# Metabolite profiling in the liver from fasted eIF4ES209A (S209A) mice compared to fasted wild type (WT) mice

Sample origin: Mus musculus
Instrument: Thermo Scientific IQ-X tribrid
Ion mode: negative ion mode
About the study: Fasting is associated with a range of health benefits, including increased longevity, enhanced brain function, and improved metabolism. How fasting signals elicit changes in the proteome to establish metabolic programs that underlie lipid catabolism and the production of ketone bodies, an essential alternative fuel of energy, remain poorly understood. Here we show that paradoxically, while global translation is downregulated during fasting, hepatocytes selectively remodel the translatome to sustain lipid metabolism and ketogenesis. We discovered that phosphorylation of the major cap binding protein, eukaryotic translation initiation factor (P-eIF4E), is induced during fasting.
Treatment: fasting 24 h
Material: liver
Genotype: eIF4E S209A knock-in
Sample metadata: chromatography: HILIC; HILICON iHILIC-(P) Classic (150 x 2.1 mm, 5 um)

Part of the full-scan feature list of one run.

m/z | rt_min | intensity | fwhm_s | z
253.998 | 8.27 | 1.3e4 | 6 | -
171.020 | 8.27 | 9.5e3 | 9 | -
171.022 | 8.27 | 8.5e3 | 6 | -
208.962 | 8.27 | 8.1e3 | 8 | -
296.021 | 8.27 | 7.7e3 | 6 | -
203.067 | 8.29 | 1.0e5 | 8 | 1
185.057 | 8.29 | 7.4e4 | 8 | -
515.034 | 8.29 | 3.5e4 | 6 | -
367.065 | 8.29 | 2.2e4 | 15 | -
216.135 | 8.29 | 2.2e4 | 9 | -
268.937 | 8.29 | 1.9e4 | 9 | -
250.973 | 8.29 | 1.8e4 | 6 | -
286.093 | 8.29 | 1.5e4 | 8 | -
229.083 | 8.29 | 1.5e4 | 9 | -
375.081 | 8.29 | 1.4e4 | 6 | -
85.755 | 8.29 | 1.3e4 | 6 | -
366.966 | 8.29 | 1.2e4 | 8 | -
85.756 | 8.29 | 9.4e3 | 6 | -
152.996 | 8.29 | 7.9e3 | 6 | -
261.008 | 8.29 | 7.5e3 | 9 | -
254.034 | 8.32 | 3.9e4 | 8 | -
640.143 | 8.32 | 2.2e4 | 8 | -
365.049 | 8.32 | 2.0e4 | 17 | -
154.975 | 8.32 | 1.7e4 | 15 | -
362.032 | 8.32 | 1.7e4 | 12 | -
363.034 | 8.32 | 1.6e4 | 12 | -
194.059 | 8.32 | 1.4e4 | 8 | -
166.015 | 8.32 | 1.3e4 | 8 | -
560.080 | 8.32 | 7.8e3 | 6 | -
331.126 | 8.34 | 4.2e4 | 8 | 1
173.540 | 8.34 | 2.0e4 | 9 | -
253.050 | 8.34 | 1.7e4 | 9 | -
303.049 | 8.34 | 1.7e4 | 6 | -
204.051 | 8.34 | 1.4e4 | 9 | -
274.105 | 8.34 | 1.3e4 | 14 | -
174.052 | 8.34 | 1.1e4 | 9 | -
517.024 | 8.34 | 8.6e3 | 9 | -
211.001 | 8.37 | 1.3e5 | 9 | 1
459.031 | 8.37 | 2.0e4 | 6 | -
138.980 | 8.37 | 2.0e4 | 12 | -
192.990 | 8.37 | 1.7e4 | 6 | -
80.757 | 8.37 | 1.5e4 | 9 | -
334.126 | 8.37 | 1.5e4 | 9 | -
792.165 | 8.37 | 1.5e4 | 9 | 1
670.092 | 8.37 | 1.4e4 | 11 | 1
216.945 | 8.37 | 1.2e4 | 9 | -
536.096 | 8.37 | 7.6e3 | 9 | -
103.004 | 8.39 | 1.2e5 | 9 | -
422.954 | 8.39 | 1.2e5 | 11 | 1
247.049 | 8.39 | 5.3e4 | 12 | 1
319.044 | 8.39 | 4.6e4 | 9 | -
117.014 | 8.39 | 4.0e4 | 9 | -
230.022 | 8.39 | 3.2e4 | 12 | -
323.051 | 8.39 | 2.5e4 | 9 | -
630.112 | 8.39 | 2.5e4 | 9 | 1
345.011 | 8.39 | 2.2e4 | 9 | -
328.937 | 8.39 | 2.1e4 | 16 | -
531.050 | 8.39 | 2.0e4 | 9 | -
448.113 | 8.39 | 1.7e4 | 17 | -
80.758 | 8.39 | 1.4e4 | 9 | -
517.071 | 8.39 | 1.3e4 | 8 | -
280.023 | 8.39 | 1.3e4 | 9 | -
71.896 | 8.39 | 1.1e4 | 8 | -
571.085 | 8.39 | 1.0e4 | 6 | -
669.046 | 8.39 | 9.8e3 | 6 | -
222.008 | 8.39 | 8.8e3 | 11 | -
71.897 | 8.39 | 8.4e3 | 6 | -
429.115 | 8.39 | 7.9e3 | 6 | -
558.064 | 8.42 | 9.7e4 | 9 | 1
811.136 | 8.42 | 4.2e4 | 8 | 1
258.038 | 8.42 | 3.4e4 | 9 | -
530.106 | 8.42 | 2.8e4 | 8 | -
171.041 | 8.42 | 1.9e4 | 8 | -
416.027 | 8.42 | 1.6e4 | 8 | -
659.114 | 8.42 | 1.3e4 | 8 | -
471.066 | 8.42 | 1.0e4 | 6 | -
717.119 | 8.42 | 8.8e3 | 6 | -
112.040 | 8.45 | 1.3e5 | 22 | -
85.029 | 8.45 | 1.2e5 | 11 | 1
193.035 | 8.45 | 8.4e4 | 20 | 1
133.014 | 8.45 | 8.0e4 | 9 | -
141.019 | 8.45 | 3.2e4 | 8 | -
97.029 | 8.45 | 2.3e4 | 17 | -
246.955 | 8.45 | 1.5e4 | 8 | -
493.027 | 8.45 | 1.3e4 | 6 | -
341.005 | 8.45 | 1.0e4 | 8 | -
229.952 | 8.45 | 8.0e3 | 8 | -
177.040 | 8.47 | 1.1e5 | 8 | 1
116.035 | 8.47 | 9.6e4 | 9 | -
930.110 | 8.47 | 2.9e4 | 8 | 1
239.034 | 8.47 | 2.9e4 | 9 | -
337.056 | 8.47 | 2.6e4 | 8 | -
190.018 | 8.47 | 2.5e4 | 22 | -
168.991 | 8.47 | 2.0e4 | 8 | -
227.033 | 8.47 | 1.4e4 | 8 | -
173.068 | 8.47 | 1.1e4 | 8 | -
268.916 | 8.47 | 1.1e4 | 6 | -
300.049 | 8.50 | 1.1e5 | 9 | 1
240.018 | 8.50 | 8.8e4 | 11 | 1
314.019 | 8.50 | 3.0e4 | 19 | -
260.089 | 8.50 | 2.7e4 | 11 | -
426.162 | 8.50 | 2.2e4 | 9 | -
280.104 | 8.50 | 1.9e4 | 8 | -
136.991 | 8.52 | 1.2e5 | 8 | -
166.018 | 8.52 | 1.1e5 | 8 | -
145.014 | 8.52 | 6.9e4 | 9 | -
628.056 | 8.52 | 6.1e4 | 9 | 1
111.020 | 8.52 | 6.0e4 | 25 | -
116.929 | 8.52 | 5.6e4 | 17 | -
151.518 | 8.52 | 1.9e4 | 9 | -
198.054 | 8.52 | 1.6e4 | 8 | -
151.522 | 8.52 | 1.3e4 | 9 | -
194.997 | 8.52 | 9.4e3 | 13 | -
135.045 | 8.52 | 9.4e3 | 90 | -
494.047 | 8.52 | 9.0e3 | 8 | -
170.057 | 8.52 | 8.4e3 | 9 | -
294.083 | 8.52 | 7.7e3 | 9 | -
210.028 | 8.55 | 1.1e5 | 8 | -
202.072 | 8.55 | 3.1e4 | 9 | -
192.018 | 8.55 | 2.0e4 | 8 | -
134.895 | 8.55 | 1.6e4 | 14 | -
130.931 | 8.55 | 1.5e4 | 56 | -
89.043 | 8.55 | 1.4e4 | 19 | -
644.029 | 8.55 | 1.3e4 | 8 | -
107.934 | 8.55 | 1.3e4 | 53 | -
627.122 | 8.55 | 1.3e4 | 8 | -
88.004 | 8.55 | 1.0e4 | 27 | -
212.835 | 8.55 | 8.3e3 | 50 | -
154.087 | 8.55 | 8.1e3 | 98 | -
93.001 | 8.58 | 1.2e5 | 51 | -
351.098 | 8.58 | 1.1e5 | 8 | 1
154.015 | 8.58 | 9.9e4 | 8 | 1
80.965 | 8.58 | 8.5e4 | 22 | -
275.125 | 8.58 | 7.3e4 | 8 | -
91.030 | 8.58 | 5.5e4 | 50 | -
273.038 | 8.58 | 4.4e4 | 8 | -
183.006 | 8.58 | 4.1e4 | 9 | -
100.986 | 8.58 | 3.5e4 | 17 | -
105.936 | 8.58 | 3.1e4 | 53 | -
362.049 | 8.58 | 3.0e4 | 8 | -
110.025 | 8.58 | 2.3e4 | 14 | -
392.113 | 8.58 | 2.3e4 | 8 | -
92.022 | 8.58 | 1.7e4 | 80 | -
116.960 | 8.58 | 1.5e4 | 17 | -
215.056 | 8.58 | 1.5e4 | 16 | -
143.916 | 8.58 | 1.2e4 | 14 | -
194.906 | 8.58 | 1.1e4 | 11 | -
148.044 | 8.58 | 1.0e4 | 9 | -
289.961 | 8.58 | 8.9e3 | 5 | -
161.010 | 8.58 | 8.0e3 | 20 | -
229.072 | 8.58 | 7.5e3 | 17 | -
223.046 | 8.60 | 9.2e4 | 14 | 1
397.995 | 8.60 | 8.9e4 | 8 | -
121.030 | 8.60 | 8.9e4 | 28 | -
207.015 | 8.60 | 7.4e4 | 28 | -
148.531 | 8.60 | 6.1e4 | 8 | -
613.140 | 8.60 | 5.2e4 | 8 | 1
470.083 | 8.60 | 3.1e4 | 6 | -
278.088 | 8.60 | 2.5e4 | 8 | -
209.030 | 8.60 | 2.3e4 | 17 | -
98.967 | 8.60 | 2.0e4 | 78 | -
154.051 | 8.60 | 2.0e4 | 8 | -
114.936 | 8.60 | 1.6e4 | 14 | -
233.078 | 8.60 | 1.3e4 | 9 | -
243.027 | 8.60 | 1.3e4 | 9 | -
280.013 | 8.60 | 1.2e4 | 11 | -
160.025 | 8.60 | 1.1e4 | 9 | -
130.999 | 8.60 | 1.1e4 | 14 | -
290.099 | 8.60 | 9.3e3 | 6 | -
74.517 | 8.60 | 9.0e3 | 6 | -
203.056 | 8.60 | 8.7e3 | 22 | -
198.041 | 8.60 | 8.1e3 | 6 | -
99.020 | 8.60 | 7.8e3 | 20 | -
74.518 | 8.60 | 7.6e3 | 6 | -
405.074 | 8.63 | 1.1e5 | 6 | -
216.051 | 8.63 | 9.4e4 | 6 | -
406.076 | 8.63 | 5.2e4 | 6 | -
221.067 | 8.63 | 4.7e4 | 11 | -
396.047 | 8.63 | 4.5e4 | 5 | -
96.960 | 8.63 | 4.4e4 | 6 | -
202.033 | 8.63 | 4.3e4 | 9 | -
197.895 | 8.63 | 3.8e4 | 6 | -
267.028 | 8.63 | 3.3e4 | 6 | -
105.019 | 8.63 | 3.0e4 | 8 | -
991.209 | 8.63 | 2.7e4 | 6 | -
222.062 | 8.63 | 2.4e4 | 8 | -
116.983 | 8.63 | 2.2e4 | 17 | -
167.002 | 8.63 | 1.5e4 | 11 | -
172.061 | 8.63 | 1.2e4 | 8 | -
388.065 | 8.63 | 1.1e4 | 6 | -
115.040 | 8.66 | 9.5e4 | 14 | -
268.983 | 8.66 | 7.9e4 | 9 | -
159.030 | 8.66 | 5.9e4 | 13 | -
421.006 | 8.66 | 3.8e4 | 11 | -
182.997 | 8.66 | 2.9e4 | 11 | -
239.077 | 8.66 | 1.0e4 | 6 | -
355.088 | 8.68 | 5.1e4 | 11 | 1
173.016 | 8.68 | 4.6e4 | 8 | -
157.014 | 8.68 | 2.9e4 | 9 | -
277.033 | 8.68 | 2.3e4 | 9 | -
453.065 | 8.68 | 1.7e4 | 8 | -
329.732 | 8.68 | 1.3e4 | 9 | -
116.527 | 8.68 | 9.4e3 | 6 | -
158.925 | 8.71 | 4.3e4 | 9 | -
774.069 | 8.71 | 3.5e4 | 8 | 1
444.033 | 8.71 | 3.2e4 | 16 | -
194.936 | 8.71 | 2.8e4 | 9 | -
216.928 | 8.71 | 2.6e4 | 30 | -
219.978 | 8.71 | 2.4e4 | 8 | -
176.927 | 8.71 | 2.1e4 | 8 | -
294.928 | 8.71 | 1.5e4 | 9 | -
404.054 | 8.71 | 1.4e4 | 33 | -
531.920 | 8.71 | 1.0e4 | 8 | -
542.993 | 8.71 | 1.0e4 | 8 | -
197.022 | 8.71 | 9.7e3 | 8 | -
140.917 | 8.71 | 9.4e3 | 9 | -
132.946 | 8.71 | 8.4e3 | 9 | -
544.090 | 8.71 | 8.0e3 | 6 | -
335.966 | 8.71 | 7.5e3 | 8 | -
523.999 | 8.73 | 1.3e5 | 9 | 1
96.972 | 8.73 | 1.1e5 | 16 | 1
96.973 | 8.73 | 7.6e4 | 14 | -
78.961 | 8.73 | 3.8e4 | 24 | -
853.051 | 8.73 | 3.5e4 | 9 | 1
390.900 | 8.73 | 3.5e4 | 13 | -
96.974 | 8.73 | 3.1e4 | 14 | -
78.962 | 8.73 | 2.5e4 | 13 | -
621.976 | 8.73 | 2.2e4 | 9 | -
254.913 | 8.73 | 1.7e4 | 9 | -
174.947 | 8.73 | 1.5e4 | 13 | -
96.976 | 8.73 | 1.5e4 | 17 | -
290.968 | 8.73 | 1.4e4 | 9 | -
106.505 | 8.73 | 1.1e4 | 9 | -
78.963 | 8.73 | 1.1e4 | 11 | -
334.880 | 8.73 | 8.1e3 | 9 | -
106.507 | 8.73 | 8.0e3 | 8 | -
331.574 | 8.76 | 3.0e4 | 8 | -
275.017 | 8.76 | 2.9e4 | 8 | -
308.057 | 8.76 | 2.6e4 | 24 | -
231.028 | 8.76 | 1.8e4 | 9 | -
198.918 | 8.76 | 1.2e4 | 27 | -
96.975 | 8.76 | 1.2e4 | 17 | -
230.997 | 8.79 | 7.1e4 | 8 | 1
96.965 | 8.79 | 2.1e4 | 14 | -
279.072 | 8.79 | 1.7e4 | 8 | -
414.846 | 8.79 | 1.5e4 | 14 | -
163.025 | 8.79 | 1.4e4 | 9 | -
316.044 | 8.79 | 1.2e4 | 8 | -
643.955 | 8.79 | 1.1e4 | 16 | -
326.989 | 8.81 | 2.5e4 | 16 | -
512.823 | 8.81 | 2.0e4 | 13 | -
261.109 | 8.81 | 8.9e3 | 6 | -
412.882 | 8.84 | 2.6e4 | 20 | -
118.952 | 8.84 | 2.0e4 | 33 | -
322.045 | 8.86 | 1.2e5 | 9 | 1
331.948 | 8.86 | 3.6e4 | 8 | 1
420.021 | 8.86 | 3.3e4 | 8 | -
115.007 | 8.86 | 2.8e4 | 11 | -
115.006 | 8.86 | 1.9e4 | 11 | -
302.065 | 8.86 | 9.6e3 | 10 | -
230.991 | 8.86 | 8.5e3 | 11 | -
275.022 | 8.89 | 7.8e4 | 8 | -
133.010 | 8.89 | 3.9e4 | 8 | -
72.993 | 8.89 | 2.5e4 | 11 | -
274.025 | 8.89 | 1.4e4 | 8 | -
227.033 | 8.89 | 9.3e3 | 8 | -
133.017 | 8.92 | 1.1e5 | 11 | -
303.131 | 8.92 | 3.6e4 | 9 | -
115.008 | 8.92 | 1.5e4 | 9 | -
755.075 | 8.92 | 1.2e4 | 6 | -
349.022 | 8.94 | 8.3e4 | 6 | -
356.999 | 8.94 | 5.7e4 | 9 | -
314.905 | 8.94 | 4.4e4 | 24 | -
405.948 | 8.94 | 2.3e4 | 6 | -
227.023 | 8.94 | 2.0e4 | 6 | -
288.120 | 8.94 | 1.4e4 | 6 | -
348.025 | 8.94 | 1.3e4 | 8 | -
136.962 | 8.94 | 1.2e4 | 31 | -
610.166 | 8.94 | 1.1e4 | 8 | -
422.026 | 8.97 | 3.4e4 | 8 | -
560.140 | 8.97 | 2.9e4 | 8 | 1
221.060 | 8.97 | 2.2e4 | 9 | -
479.948 | 8.97 | 2.0e4 | 8 | -
467.044 | 8.97 | 1.2e4 | 6 | -
279.566 | 8.97 | 1.1e4 | 8 | -
404.014 | 9.00 | 6.2e4 | 6 | -
306.940 | 9.00 | 4.7e4 | 16 | 1
201.004 | 9.00 | 2.8e4 | 9 | -
79.957 | 9.00 | 1.7e4 | 11 | -
361.008 | 9.00 | 1.3e4 | 8 | -
261.038 | 9.00 | 1.1e4 | 8 | -
300.109 | 9.00 | 9.1e3 | 13 | -
126.003 | 9.00 | 8.4e3 | 11 | -
80.965 | 9.02 | 1.1e5 | 20 | -
314.019 | 9.02 | 3.0e4 | 16 | -
662.988 | 9.02 | 2.0e4 | 8 | -
411.059 | 9.02 | 1.9e4 | 14 | -
265.056 | 9.02 | 1.4e4 | 8 | -
182.997 | 9.02 | 1.3e4 | 11 | -
738.984 | 9.02 | 1.2e4 | 8 | -
172.955 | 9.02 | 1.1e4 | 13 | -
387.117 | 9.05 | 9.3e4 | 9 | 1
75.009 | 9.05 | 7.8e4 | 41 | -
189.052 | 9.05 | 3.3e4 | 9 | -
891.113 | 9.05 | 1.4e4 | 6 | -
217.119 | 9.05 | 1.0e4 | 9 | -
167.997 | 9.05 | 9.4e3 | 9 | -
543.030 | 9.05 | 7.9e3 | 8 | -
274.141 | 9.08 | 4.1e4 | 9 | -
296.008 | 9.08 | 3.2e4 | 12 | -
231.135 | 9.08 | 1.6e4 | 9 | -
93.019 | 9.08 | 1.1e4 | 17 | -
241.012 | 9.10 | 1.2e5 | 8 | 1
308.099 | 9.10 | 2.5e4 | 8 | -
308.081 | 9.10 | 2.5e4 | 9 | -
300.039 | 9.10 | 2.4e4 | 9 | -
727.111 | 9.10 | 2.1e4 | 6 | -
351.057 | 9.10 | 2.1e4 | 8 | -
338.989 | 9.10 | 1.9e4 | 8 | -
749.093 | 9.10 | 1.1e4 | 6 | -
369.070 | 9.10 | 9.9e3 | 8 | -
198.992 | 9.10 | 7.9e3 | 17 | -
535.037 | 9.13 | 1.1e5 | 9 | 1
387.010 | 9.13 | 5.9e4 | 8 | -
168.991 | 9.13 | 5.4e4 | 8 | -
199.001 | 9.13 | 3.3e4 | 8 | -
388.958 | 9.13 | 2.9e4 | 8 | -
268.916 | 9.13 | 1.8e4 | 8 | -
220.976 | 9.13 | 1.6e4 | 8 | -
207.114 | 9.13 | 1.6e4 | 8 | -
579.073 | 9.13 | 1.4e4 | 6 | -
270.932 | 9.13 | 1.4e4 | 12 | -
497.055 | 9.13 | 1.1e4 | 6 | -
377.012 | 9.13 | 9.0e3 | 6 | -
166.014 | 9.13 | 8.9e3 | 22 | -
253.086 | 9.15 | 1.1e5 | 9 | 1
114.056 | 9.15 | 2.7e4 | 290 | -
251.104 | 9.15 | 1.4e4 | 8 | -
280.013 | 9.15 | 1.2e4 | 12 | -
254.034 | 9.15 | 1.2e4 | 8 | -
135.971 | 9.15 | 1.1e4 | 66 | -
136.007 | 9.18 | 6.7e4 | 11 | -
217.980 | 9.18 | 5.2e4 | 11 | -
264.055 | 9.18 | 2.5e4 | 9 | -
154.018 | 9.18 | 2.2e4 | 11 | -
685.006 | 9.18 | 2.1e4 | 9 | -
319.043 | 9.18 | 8.2e3 | 20 | -
212.033 | 9.20 | 8.0e4 | 9 | -
481.050 | 9.20 | 4.6e4 | 9 | 1
108.486 | 9.20 | 3.1e4 | 9 | -
141.265 | 9.20 | 1.1e4 | 9 | -
788.105 | 9.20 | 9.2e3 | 8 | -
453.020 | 9.20 | 8.9e3 | 9 | -
686.122 | 9.20 | 8.9e3 | 11 | -
564.980 | 9.20 | 8.3e3 | 9 | -
351.104 | 9.20 | 7.6e3 | 8 | -
80.965 | 9.23 | 9.9e4 | 266 | -
111.020 | 9.23 | 5.9e4 | 149 | -
113.024 | 9.23 | 4.1e4 | 285 | -
587.029 | 9.23 | 3.5e4 | 9 | 1
560.590 | 9.23 | 2.8e4 | 11 | 2
373.391 | 9.23 | 2.0e4 | 9 | 3
591.044 | 9.23 | 1.8e4 | 11 | -
141.261 | 9.23 | 1.6e4 | 9 | -
483.075 | 9.23 | 1.2e4 | 8 | -
93.019 | 9.23 | 1.1e4 | 8 | -
179.020 | 9.23 | 1.0e4 | 12 | -
254.991 | 9.23 | 8.9e3 | 9 | -
603.002 | 9.23 | 8.3e3 | 9 | -
771.246 | 9.26 | 2.8e4 | 8 | 1
869.223 | 9.26 | 2.4e4 | 9 | 1
114.936 | 9.26 | 1.7e4 | 28 | -
213.007 | 9.26 | 1.5e4 | 9 | -
725.618 | 9.26 | 1.5e4 | 11 | -
967.200 | 9.26 | 9.9e3 | 8 | -
212.835 | 9.26 | 8.8e3 | 30 | -
74.025 | 9.28 | 1.1e5 | 227 | 1
123.902 | 9.28 | 1.0e5 | 81 | -
125.900 | 9.28 | 4.3e4 | 59 | -
205.035 | 9.28 | 3.4e4 | 8 | -
103.999 | 9.28 | 3.4e4 | 63 | -
98.967 | 9.28 | 2.6e4 | 50 | -
298.046 | 9.28 | 1.6e4 | 11 | -
332.081 | 9.28 | 1.3e4 | 8 | -
690.128 | 9.28 | 1.2e4 | 9 | -
409.176 | 9.28 | 1.1e4 | 9 | -
972.323 | 9.28 | 8.1e3 | 6 | -
243.075 | 9.28 | 7.5e3 | 8 | -
195.051 | 9.31 | 1.1e5 | 12 | 1
98.025 | 9.31 | 1.0e5 | 83 | -
147.030 | 9.31 | 7.4e4 | 58 | 1
289.115 | 9.31 | 6.2e4 | 8 | 1
91.030 | 9.31 | 5.7e4 | 63 | -
132.030 | 9.31 | 3.9e4 | 6 | -
175.036 | 9.31 | 3.1e4 | 6 | -
223.046 | 9.31 | 2.3e4 | 31 | -
364.082 | 9.31 | 1.7e4 | 14 | -
127.897 | 9.31 | 1.6e4 | 58 | -
293.135 | 9.31 | 1.6e4 | 22 | -
324.093 | 9.31 | 1.3e4 | 6 | -
